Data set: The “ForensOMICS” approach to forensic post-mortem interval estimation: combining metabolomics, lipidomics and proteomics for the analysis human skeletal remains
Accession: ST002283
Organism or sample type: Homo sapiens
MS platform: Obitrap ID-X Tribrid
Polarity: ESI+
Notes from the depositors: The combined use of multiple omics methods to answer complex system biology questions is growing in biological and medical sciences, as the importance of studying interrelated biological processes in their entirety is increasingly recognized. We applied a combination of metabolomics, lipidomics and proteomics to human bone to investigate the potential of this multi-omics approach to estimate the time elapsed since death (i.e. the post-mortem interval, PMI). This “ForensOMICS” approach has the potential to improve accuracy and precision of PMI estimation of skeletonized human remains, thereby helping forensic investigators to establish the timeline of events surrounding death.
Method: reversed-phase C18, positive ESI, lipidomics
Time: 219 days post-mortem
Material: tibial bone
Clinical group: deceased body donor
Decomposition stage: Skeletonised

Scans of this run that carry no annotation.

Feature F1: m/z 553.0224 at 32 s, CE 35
86.944 31
89.060 100
133.086 65
177.112 43
200.967 35
205.085 33
322.056 32
517.562 37

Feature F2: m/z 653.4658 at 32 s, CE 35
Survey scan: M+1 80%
89.060 100
138.914 48
210.953 53
336.053 37

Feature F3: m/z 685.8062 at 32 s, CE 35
89.060 100
133.086 54
214.930 38
219.160 41
235.090 41
324.953 40

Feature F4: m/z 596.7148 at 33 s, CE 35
87.122 42
89.060 100
102.012 53
133.086 92
301.934 57
437.273 47
447.534 51
529.583 45

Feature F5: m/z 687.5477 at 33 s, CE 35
89.060 100
91.994 37
133.086 89
332.402 45
468.358 49
687.550 51

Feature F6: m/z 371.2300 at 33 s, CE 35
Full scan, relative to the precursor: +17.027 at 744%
68.031 47
94.106 48
111.045 61
129.055 100
133.086 90
147.066 55
165.070 46
254.869 46
256.119 48

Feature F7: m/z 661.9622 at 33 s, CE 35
89.060 100
101.089 55
121.941 55
133.086 74
166.880 60
178.988 55
241.163 58
289.192 55
391.028 58
530.253 63

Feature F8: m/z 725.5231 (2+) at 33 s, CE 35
132.134 9
133.086 57
134.089 10
152.795 8
154.881 8
173.458 100
177.112 34
183.225 10
221.139 15
276.304 10
284.749 11
389.971 9
541.547 10
575.201 10
1214.876 20
1262.320 11

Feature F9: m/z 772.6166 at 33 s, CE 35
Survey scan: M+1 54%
87.044 46
88.116 33
89.060 75
114.877 44
133.086 100
154.989 53
158.924 57
234.192 61
328.335 67
362.686 68
398.279 64
424.353 67
489.047 66
687.795 66

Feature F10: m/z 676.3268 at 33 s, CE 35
89.060 100
94.963 91
111.910 95
213.789 89
245.195 94
248.205 88
274.112 90
279.777 91
655.691 100

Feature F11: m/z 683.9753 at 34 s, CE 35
89.060 100
133.086 57
155.957 27
473.128 30
541.656 36

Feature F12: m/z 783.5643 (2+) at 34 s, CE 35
135.187 17
139.838 18
140.970 18
144.628 27
147.336 27
147.345 31
147.355 71
147.365 48
147.375 38
147.384 20
147.420 18
173.456 100
173.465 73
209.463 24
223.645 25
228.225 25
288.273 25
430.183 23
978.622 28

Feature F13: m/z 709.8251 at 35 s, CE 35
87.045 42
89.060 100
133.087 62
143.880 28
148.113 29
181.197 28
221.139 31
472.081 30
496.275 41
499.834 35
571.630 42
578.271 31
664.463 65

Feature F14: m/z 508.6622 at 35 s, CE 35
89.060 100
133.086 85
164.921 56
325.085 40
361.820 52

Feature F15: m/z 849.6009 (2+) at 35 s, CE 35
156.337 14
173.461 100
180.998 13
209.462 13
283.384 16
311.556 16
313.391 20
578.025 17
709.611 21
727.668 24
734.541 17
1052.784 17
1424.075 17

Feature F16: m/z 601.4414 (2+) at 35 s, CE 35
118.918 7
127.437 7
133.086 42
134.089 8
142.998 7
151.114 8
152.536 8
173.456 100
173.466 56
224.904 9
250.987 10
279.192 9
307.803 11
331.428 10
368.418 11
417.264 16
478.971 10
560.377 10
969.084 11
1096.978 11

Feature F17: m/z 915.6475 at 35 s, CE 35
95.855 47
102.018 45
102.956 57
122.990 61
136.884 58
146.884 66
194.776 80
309.719 94
785.695 92
864.993 100

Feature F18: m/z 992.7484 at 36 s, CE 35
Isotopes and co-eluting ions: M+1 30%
104.928 41
110.013 62
110.035 51
122.035 55
126.066 57
130.941 60
132.906 70
134.989 59
135.173 70
142.860 69
191.997 69
253.763 77
426.996 79
588.229 100

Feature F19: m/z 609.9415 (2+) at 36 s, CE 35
112.061 8
112.861 7
131.080 6
138.236 7
158.921 8
162.585 7
167.208 8
173.454 31
173.463 100
193.062 10
276.397 10
394.175 10
401.811 10
432.589 10
736.470 11

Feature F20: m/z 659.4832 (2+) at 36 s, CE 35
118.098 5
118.589 5
173.462 100
184.718 7
205.926 8
227.448 7
343.470 8
376.510 8
448.602 7
532.902 8
896.020 11
914.320 9

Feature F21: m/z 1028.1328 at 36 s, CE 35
100.874 53
109.132 55
123.093 81
132.133 58
141.840 60
165.996 64
186.926 79
194.121 79
274.019 78
407.280 100

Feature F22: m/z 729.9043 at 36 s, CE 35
89.060 100
133.087 70
166.215 51
222.117 46
489.863 51
625.871 48

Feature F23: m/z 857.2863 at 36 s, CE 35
100.118 25
103.096 30
105.025 26
115.121 30
133.086 100
160.119 45
221.138 52
250.029 47
393.455 43
454.705 46
626.633 54
629.381 57
833.958 50

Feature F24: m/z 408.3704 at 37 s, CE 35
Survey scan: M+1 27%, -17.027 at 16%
116.007 38
133.086 74
164.921 41
195.123 100
280.222 34
283.222 44
311.016 34

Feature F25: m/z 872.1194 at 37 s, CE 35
104.112 52
113.155 46
214.104 76
351.381 77
365.922 79
392.901 89
461.240 81
491.746 100
537.282 75
550.354 89
552.487 82
845.143 89

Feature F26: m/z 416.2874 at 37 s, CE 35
71.975 73
89.060 100
101.950 73
111.052 80
121.051 73
133.086 82
136.154 75
151.184 93
215.944 71
271.785 76
299.168 74
343.248 84
376.852 73

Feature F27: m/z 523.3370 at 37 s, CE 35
73.028 52
89.060 100
126.838 51
133.086 91
154.969 45
158.906 48
223.137 45
278.167 56
294.174 47
369.024 53
460.270 50
514.802 56

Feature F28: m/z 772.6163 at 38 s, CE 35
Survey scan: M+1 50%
89.060 100
109.933 50
128.919 52
133.086 68
142.004 53
193.855 68
214.822 75
259.119 83
311.373 71
407.778 73
495.758 69
547.334 95
584.706 82
745.457 77

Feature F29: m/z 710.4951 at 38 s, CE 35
85.903 43
87.045 61
89.060 100
98.997 35
123.029 34
133.087 72
167.841 38
270.188 40
301.735 50
335.185 38
416.397 41
424.038 37
496.272 59
553.933 34
631.260 36

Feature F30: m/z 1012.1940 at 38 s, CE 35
100.963 41
205.855 66
219.231 79
335.241 81
1002.826 100

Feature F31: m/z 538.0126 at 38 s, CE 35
73.028 54
73.944 41
89.060 100
101.007 38
133.086 49
183.061 42
187.015 49
268.758 43
336.252 48
515.360 42

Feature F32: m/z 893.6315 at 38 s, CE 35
101.892 45
116.097 47
159.860 68
164.002 70
215.837 77
253.978 70
419.168 79
472.040 85
645.329 100

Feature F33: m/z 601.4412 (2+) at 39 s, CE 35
113.226 7
113.803 6
120.577 8
133.086 50
134.090 10
134.961 8
143.127 8
147.821 8
148.018 7
152.313 8
153.138 9
153.158 9
160.900 11
161.289 9
163.128 9
166.390 10
172.960 9
173.457 100
173.466 36
177.112 19
197.474 9
197.511 10
220.591 10
221.138 13
300.148 11
330.409 12
374.618 11
417.262 19
464.781 12
769.747 11
806.609 12

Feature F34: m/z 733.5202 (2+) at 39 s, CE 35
130.323 10
133.086 13
135.313 8
144.234 11
150.865 12
173.457 100
173.467 17
194.107 10
249.694 12
268.384 14
283.382 13
305.829 13
330.881 13
332.581 12
367.771 13
391.339 13
433.530 15
507.973 12
518.469 14
579.439 14
619.142 13
743.094 15
929.087 16

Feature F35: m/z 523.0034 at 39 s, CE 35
142.972 64
148.119 62
153.845 54
164.920 100
219.016 74
265.895 66
274.130 69
307.047 61
517.306 65

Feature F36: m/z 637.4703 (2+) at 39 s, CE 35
122.973 6
125.269 9
129.205 6
133.086 21
140.382 7
155.429 7
160.917 8
162.347 8
165.404 8
171.828 8
173.454 35
173.464 100
177.112 12
224.611 9
238.167 9
258.695 11
552.013 10
558.396 9
852.268 11
1075.234 10

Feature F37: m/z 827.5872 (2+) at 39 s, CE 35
173.460 100
249.850 8
259.447 8
298.568 8
383.348 8
517.933 8
636.777 9
716.473 8
791.393 9
880.833 8
1484.217 11

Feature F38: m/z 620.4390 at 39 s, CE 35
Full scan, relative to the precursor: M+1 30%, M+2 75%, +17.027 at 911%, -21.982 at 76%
89.060 38
133.033 13
133.086 36
185.850 12
233.190 29
248.889 12
258.286 13
266.294 12
277.217 30
284.903 12
332.702 11
360.266 13
391.435 12
406.405 15
478.246 12
603.414 41
620.444 100

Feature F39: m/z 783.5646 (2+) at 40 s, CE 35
133.086 7
144.469 7
173.454 29
173.463 100
185.254 9
186.848 8
227.503 11
227.515 10
231.110 11
257.411 10
276.668 10
334.478 11
407.019 11
616.052 11
656.768 11
867.844 11

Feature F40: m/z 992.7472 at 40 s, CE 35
110.103 43
133.939 68
137.908 57
144.135 68
218.199 82
234.264 82
245.914 83
272.300 92
299.371 80
356.081 79
422.020 87
812.666 93
960.636 100
